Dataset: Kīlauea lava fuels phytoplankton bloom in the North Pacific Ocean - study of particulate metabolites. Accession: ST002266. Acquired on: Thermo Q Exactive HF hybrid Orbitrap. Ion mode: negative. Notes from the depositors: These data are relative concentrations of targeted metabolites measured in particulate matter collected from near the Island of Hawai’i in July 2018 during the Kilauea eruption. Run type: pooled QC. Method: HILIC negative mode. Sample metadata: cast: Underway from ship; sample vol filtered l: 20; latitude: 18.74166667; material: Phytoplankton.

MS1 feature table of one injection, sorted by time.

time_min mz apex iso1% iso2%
1.69 185.1543 2.1e5 - -
1.69 247.1344 1.1e5 - -
1.69 187.1334 1.1e5 - -
1.69 337.2390 8.7e4 - -
1.69 562.8743 6.4e4 - -
1.71 61.0274 1.9e5 - -
1.71 209.1545 1.2e5 - -
1.71 338.9101 6.7e4 - -
1.72 253.1449 1.7e5 - -
1.72 176.8427 5.6e4 - -
1.74 210.0229 2.8e5 - -
1.75 354.2342 1.2e5 - -
1.75 78.9657 7.8e4 - -
1.77 173.1177 2.3e5 - -
1.77 158.0076 2.0e5 - -
1.77 349.2028 8.2e4 - -
1.77 212.8724 7.2e4 - -
1.77 176.8948 5.8e4 - -
1.79 211.2820 9.4e4 - -
1.80 89.0417 2.8e5 - -
1.80 60.9567 2.1e5 - -
1.80 329.2340 8.9e4 - -
1.80 86.0236 8.7e4 - -
1.82 123.9011 2.2e5 - -
1.82 105.9349 1.4e5 - -
1.82 355.0985 1.2e5 - -
1.82 239.8712 1.1e5 - -
1.82 98.0237 1.1e5 - -
1.82 351.2183 9.4e4 - -
1.82 158.9111 7.1e4 - -
1.83 109.0397 1.0e5 - -
1.83 238.1087 9.0e4 - -
1.83 79.9562 7.7e4 - -
1.85 99.9247 3.3e5 - -
1.85 61.0018 3.3e5 - -
1.85 479.7916 1.8e5 - -
1.85 305.0823 1.4e5 - -
1.85 206.1628 8.2e4 - -
1.87 227.7871 1.5e5 - -
1.88 143.9148 9.0e4 - -
1.90 183.1022 1.2e5 - -
1.90 473.2835 1.1e5 - -
1.91 254.9362 1.3e5 - -
1.91 394.9460 1.2e5 - -
1.91 60.9796 1.0e5 - -
1.91 101.0233 7.2e4 - -
1.93 120.0557 2.2e5 - -
1.93 115.0390 5.9e4 - -
1.94 165.0187 1.4e5 - -
1.94 325.1848 9.9e4 - -
1.94 87.0076 9.7e4 - -
1.94 194.9396 7.4e4 - -
1.96 60.9668 3.0e5 - -
1.96 249.1042 1.6e5 - -
1.96 77.9685 9.6e4 - -
1.96 125.8991 7.4e4 - -
1.98 277.1562 1.9e5 - -
1.98 193.5511 1.7e5 - -
1.98 328.0169 1.0e5 - -
1.98 78.9657 7.6e4 - -
1.98 96.9837 6.9e4 - -
1.99 60.9474 1.8e5 - -
1.99 86.0236 8.7e4 - -
1.99 163.0758 5.6e4 - -
2.01 243.1715 2.3e5 - -
2.01 311.1693 8.0e4 - -
2.02 135.0290 7.6e4 - -
2.04 242.1764 3.4e5 - -
2.04 233.1546 1.1e5 - -
2.04 185.0274 9.4e4 - -
2.04 366.0356 7.0e4 - -
2.06 61.0270 2.3e5 - -
2.06 171.1021 2.1e5 - -
2.07 135.9442 3.1e5 - -
2.07 145.0862 1.0e5 - -
2.07 562.8744 8.7e4 - -
2.09 112.9846 1.4e5 - -
2.10 98.0236 1.0e5 - -
2.10 426.8394 9.5e4 - -
2.10 196.9032 8.4e4 - -
2.10 211.2820 7.8e4 - -
2.10 137.0266 4.6e4 - -
2.12 256.0862 9.3e4 - -
2.12 428.8374 7.6e4 - -
2.13 261.1282 8.8e4 - -
2.13 112.9982 8.7e4 - -
2.15 61.1145 3.4e5 - -
2.15 214.0799 2.8e5 - -
2.15 188.9511 1.8e5 - -
2.16 263.1406 7.9e4 - -
2.16 411.0903 7.2e4 - -
2.18 60.9474 1.8e5 - -
2.18 199.0067 1.8e5 - -
2.18 61.0359 1.7e5 - -
2.18 61.0092 1.1e5 - -
2.20 229.1557 2.1e5 - -
2.20 137.0235 1.2e5 - -
2.20 61.0094 1.1e5 - -
2.20 60.9738 1.1e5 - -
2.20 72.9919 1.0e5 - -
